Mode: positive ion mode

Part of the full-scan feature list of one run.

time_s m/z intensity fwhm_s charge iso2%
256 155.003 3.4e1 13 - -
257 651.089 4.4e1 3 - -
257 1211.301 3.1e1 3 - -
257 1190.312 1.8e1 3 - -
259 694.080 1.7e1 3 - -
259 145.931 1.0e1 5 - -
259 128.957 3.7e1 5 - -
260 128.954 4.0e1 24 - -
261 185.987 1.7e1 5 - -
261 100.509 1.0e1 10 - -
261 158.005 7.5e0 3 - -
261 815.238 1.5e1 3 - -
262 182.992 1.7e1 4 - -
263 114.974 1.2e1 4 - -
264 201.013 2.4e1 6 - -
264 520.336 1.8e1 4 - -
264 110.020 1.2e1 6 - -
264 841.119 3.2e1 4 - -
264 1465.269 2.2e1 3 - -
264 631.169 1.5e1 5 - -
265 819.208 3.4e1 5 - -
265 1466.299 1.8e1 3 - -
265 676.091 1.2e1 5 - -
266 629.402 1.5e1 3 - -
267 579.164 3.6e1 10 - -
267 142.963 1.3e1 5 - -
268 112.016 2.0e1 4 - -
268 209.081 5.3e0 4 - -
269 102.096 2.6e1 11 - -
270 737.084 2.6e1 4 - -
270 536.224 2.2e1 6 - -
271 112.020 1.7e1 4 - -
271 115.971 1.1e1 6 - -
271 682.138 3.7e1 3 - -
271 597.171 1.9e1 4 - -
272 580.162 1.6e1 5 - -
272 114.965 8.1e0 5 - -
272 736.054 6.1e0 2 - -
272 603.799 5.1e0 4 - -
273 611.170 2.1e1 4 - -
273 111.524 6.1e0 3 - -
274 758.210 2.9e1 4 - -
274 117.936 5.1e0 9 - -
275 182.983 1.9e1 3 - -
276 155.004 3.5e1 9 - -
276 111.982 1.5e1 4 - -
276 110.019 1.5e1 10 - -
276 158.002 7.1e0 4 - -
276 130.972 3.6e1 8 - -
276 114.971 1.1e1 6 - -
277 130.968 3.9e1 4 - -
277 462.266 1.4e1 3 - -
277 177.055 6.1e0 8 - -
277 347.172 4.1e1 3 - -
277 102.011 5.1e0 5 - -
278 139.965 1.3e1 5 - -
279 137.065 1.9e1 4 - -
279 233.084 1.8e1 3 - -
279 543.188 2.7e1 3 - -
279 539.235 2.7e1 3 - -
280 185.988 2.1e1 6 - -
280 111.984 1.4e1 4 - -
280 110.024 1.0e1 7 - -
281 186.960 1.9e1 3 - -
281 115.969 1.6e1 8 - -
281 546.130 1.4e1 4 - -
282 169.985 1.0e1 4 - -
282 565.163 1.0e1 4 - -
282 126.964 7.1e0 4 - -
282 102.095 2.0e1 7 - -
283 201.011 2.8e1 8 - -
283 182.993 2.0e1 14 - -
283 110.020 1.6e1 8 - -
283 790.169 8.1e0 4 - -
284 112.017 2.0e1 18 - -
287 111.981 1.3e1 3 - -
287 102.091 1.7e1 7 - -
287 169.980 1.5e1 4 - -
287 143.960 9.6e0 5 - -
288 115.966 1.5e1 7 - -
289 128.956 4.4e1 15 - -
289 112.964 7.1e0 5 - -
289 207.069 2.2e1 2 - -
290 156.968 1.1e1 6 - -
291 856.158 3.1e1 3 - -
291 171.997 7.1e0 5 - -
291 795.138 3.6e1 3 - -
291 812.676 2.9e1 4 - -
292 428.068 2.5e1 4 - -
292 1263.331 1.8e1 4 - -
292 773.765 3.7e1 4 - -
292 413.073 3.4e1 5 2 -
292 774.688 1.9e1 4 - -
292 841.136 1.1e1 5 - -
292 769.188 1.1e1 4 - -
293 648.083 4.4e1 3 - -
293 797.670 4.2e1 4 - -
293 649.078 2.4e1 4 - -
293 624.280 1.6e1 4 - -
293 169.980 1.5e1 5 - -
293 412.573 1.1e1 3 - -
293 819.202 1.0e1 5 - -
293 1256.177 6.1e0 4 - -
293 102.099 2.5e1 3 - -
294 130.007 5.1e0 2 - -
294 625.177 2.6e1 3 - -
294 570.186 5.1e0 4 - -
295 130.967 3.6e1 4 - -
295 185.988 2.1e1 15 - -
296 225.075 2.5e1 4 - -
296 201.009 2.4e1 5 - -
296 707.197 9.5e0 4 - -
296 155.004 3.6e1 10 - -
297 366.205 1.5e1 3 - -
298 177.054 1.3e1 3 - -
298 110.018 1.7e1 3 - -
298 171.999 9.3e0 4 - -
299 128.953 4.2e1 7 - -
299 139.996 8.1e0 3 - -
299 111.987 2.4e1 6 - -
299 102.091 2.2e1 12 - -
300 182.988 2.3e1 7 - -
300 186.960 2.4e1 3 - -
300 100.510 1.2e1 15 - -
301 102.016 6.5e0 5 - -
301 114.973 1.1e1 6 - -
302 642.207 2.5e1 2 - -
302 594.273 2.4e1 8 - -
304 142.963 9.1e0 5 - -
304 562.024 5.1e0 3 - -
306 111.987 1.5e1 3 - -
306 143.962 1.1e1 3 - -
306 595.179 3.9e1 5 - -
307 112.970 1.5e1 3 - -
307 155.007 4.1e1 6 - -
308 159.967 1.1e1 6 - -
308 787.211 3.2e1 4 - -
308 182.987 2.8e1 9 - -
308 185.991 2.3e1 13 - -
308 177.061 1.0e1 4 - -
309 145.976 5.0e0 4 - -
309 802.237 2.6e1 5 - -
309 111.523 6.1e0 8 - -
310 115.968 1.9e1 9 - -
310 775.234 6.5e0 5 - -
311 639.186 2.1e1 3 - -
311 117.956 7.1e0 4 - -
311 112.522 5.1e0 5 - -
311 107.073 5.1e0 4 - -
311 607.171 1.8e1 4 - -
311 100.508 1.2e1 8 - -
312 110.019 1.7e1 4 - -
312 655.188 1.1e1 4 - -
312 303.880 6.1e0 4 - -
313 185.987 2.1e1 7 - -
313 111.988 1.8e1 9 - -
314 201.010 2.8e1 7 - -
314 742.203 9.1e0 5 - -
314 209.158 5.2e0 4 - -
317 354.086 2.7e1 5 - -
318 354.094 3.0e1 5 - -
318 1530.290 2.9e1 3 - -
318 110.022 1.7e1 12 - -
318 689.222 1.3e1 5 - -
318 633.085 3.3e1 4 - -
318 747.259 7.1e0 4 - -
319 590.077 3.3e1 4 - -
319 771.231 2.7e1 4 - -
319 182.985 2.5e1 4 - -
319 565.161 8.1e0 7 - -
319 112.962 6.4e0 4 - -
319 831.190 1.3e1 4 - -
319 1010.238 8.1e0 3 - -
320 140.989 1.2e1 5 - -
320 845.212 3.3e1 3 - -
320 186.961 3.2e1 5 - -
321 110.020 2.2e1 4 - -
321 155.004 3.7e1 7 - -
321 149.134 1.4e1 3 - -
321 131.970 6.1e0 4 - -
321 113.017 5.1e0 7 - -
322 185.994 2.1e1 6 - -
322 111.989 1.4e1 4 - -
322 993.289 1.1e1 3 - -
322 565.181 6.1e0 3 - -
323 102.094 3.1e1 27 - -
324 140.991 5.1e0 5 - -
325 171.997 1.0e1 5 - -
326 182.985 3.4e1 6 - -
326 201.010 2.8e1 9 - -
326 112.018 2.2e1 32 - -
327 110.024 1.6e1 5 - -
327 169.978 1.2e1 7 - -
327 112.966 7.1e0 4 - -
328 186.960 3.4e1 5 - -
328 142.966 1.8e1 7 - -
328 175.153 1.7e1 4 - -
328 107.071 5.1e0 6 - -
329 111.522 5.1e0 7 - -
330 495.157 2.3e1 5 - -
